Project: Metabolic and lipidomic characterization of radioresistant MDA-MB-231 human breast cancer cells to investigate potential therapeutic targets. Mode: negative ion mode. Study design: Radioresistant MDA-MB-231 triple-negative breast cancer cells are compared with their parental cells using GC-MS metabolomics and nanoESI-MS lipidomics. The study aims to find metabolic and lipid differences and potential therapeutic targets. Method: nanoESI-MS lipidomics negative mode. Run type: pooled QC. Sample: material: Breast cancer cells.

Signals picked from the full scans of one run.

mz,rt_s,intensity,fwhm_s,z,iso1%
571.2,38,5.8e1,1,-,-
1081.6,38,5.5e1,1,-,-
1084.7,38,4.7e1,1,-,-
775.1,38,1.1e2,1,-,-
888.2,38,1.1e2,0,-,-
601.2,38,5.1e1,1,-,-
751.7,38,6.4e-03,1,-,-
719.4,39,5.1e1,1,-,-
578.5,43,1.3e3,5,1,53
626.2,43,1.1e3,4,1,50
618.1,43,1.0e3,4,-,-
599.8,43,8.9e2,4,-,-
568.6,43,8.7e2,6,1,42
617.6,43,7.2e2,6,1,49
633.2,43,7.2e2,7,-,-
655.9,43,6.3e2,6,-,-
623.6,43,5.2e2,7,-,-
645.2,43,4.6e2,7,-,-
656.7,43,4.4e2,7,-,-
525.4,43,4.1e2,7,-,-
529.9,43,3.0e2,7,-,-
1081.0,43,2.9e2,6,-,-
497.1,43,2.6e2,5,-,-
1047.2,43,2.1e2,7,-,-
534.9,43,2.7e3,5,1,48
594.0,43,2.7e3,5,1,47
584.1,43,2.7e3,4,-,-
586.9,43,2.5e3,5,-,-
565.4,43,2.2e3,4,1,44
587.3,43,2.1e3,4,-,-
561.0,43,2.1e3,4,-,-
585.7,43,2.0e3,4,-,-
615.9,43,2.0e3,5,1,43
608.8,43,2.0e3,0,-,-
610.1,43,1.9e3,7,-,-
536.4,43,1.9e3,6,-,-
608.5,43,1.8e3,4,-,-
566.2,43,1.8e3,4,1,51
582.4,43,1.8e3,6,-,-
609.2,43,1.8e3,4,-,-
582.7,43,1.7e3,5,-,-
610.9,43,1.7e3,5,-,-
607.0,43,1.7e3,6,-,-
612.2,43,1.5e3,5,-,-
538.8,43,1.5e3,5,-,-
592.0,43,1.4e3,5,1,54
596.3,43,1.4e3,4,-,-
611.8,43,1.4e3,5,-,-
576.1,43,1.2e3,2,1,53
612.9,43,1.2e3,5,-,-
595.9,43,1.2e3,5,-,-
613.6,43,1.1e3,5,-,-
537.9,43,1.1e3,6,-,-
633.0,43,1.1e3,0,-,-
632.0,43,1.0e3,5,-,-
534.2,43,1.0e3,6,-,-
594.8,43,1.0e3,4,-,-
639.8,43,1.0e3,5,-,-
641.0,43,1.0e3,6,1,63
615.0,43,9.5e2,5,-,-
510.5,43,9.4e2,0,-,-
592.4,43,9.4e2,5,-,-
580.0,43,9.2e2,5,-,-
590.8,43,9.2e2,5,-,-
605.8,43,9.0e2,7,-,-
539.9,43,8.9e2,5,-,-
557.9,43,8.7e2,5,-,-
550.1,43,8.7e2,5,-,-
599.3,43,8.5e2,7,-,-
642.0,43,8.2e2,5,-,-
614.3,43,8.0e2,5,-,-
636.0,43,8.0e2,0,-,-
549.6,43,7.9e2,5,-,-
630.2,43,7.8e2,0,-,-
533.9,43,7.6e2,0,-,-
629.9,43,7.6e2,5,-,-
631.7,43,7.6e2,5,-,-
559.7,43,7.5e2,6,-,-
540.1,43,7.2e2,3,-,-
551.8,43,7.1e2,7,-,-
569.1,43,7.1e2,4,1,51
787.4,43,7.0e2,7,-,-
601.1,43,6.8e2,7,1,62
600.8,43,6.8e2,4,1,63
599.0,43,6.8e2,6,-,-
551.1,43,6.5e2,5,-,-
621.8,43,6.4e2,5,-,-
591.1,43,6.2e2,5,-,-
639.1,43,5.8e2,7,-,-
642.9,43,5.8e2,5,-,-
624.9,43,5.7e2,5,-,-
552.8,43,5.4e2,3,-,-
604.8,43,5.3e2,7,-,-
605.4,43,5.0e2,4,-,-
790.3,43,4.8e2,6,-,-
627.8,43,4.8e2,7,-,-
483.1,43,4.8e2,2,-,-
658.0,43,4.7e2,4,-,-
570.1,43,4.6e2,7,-,-
555.7,43,4.5e2,3,-,-
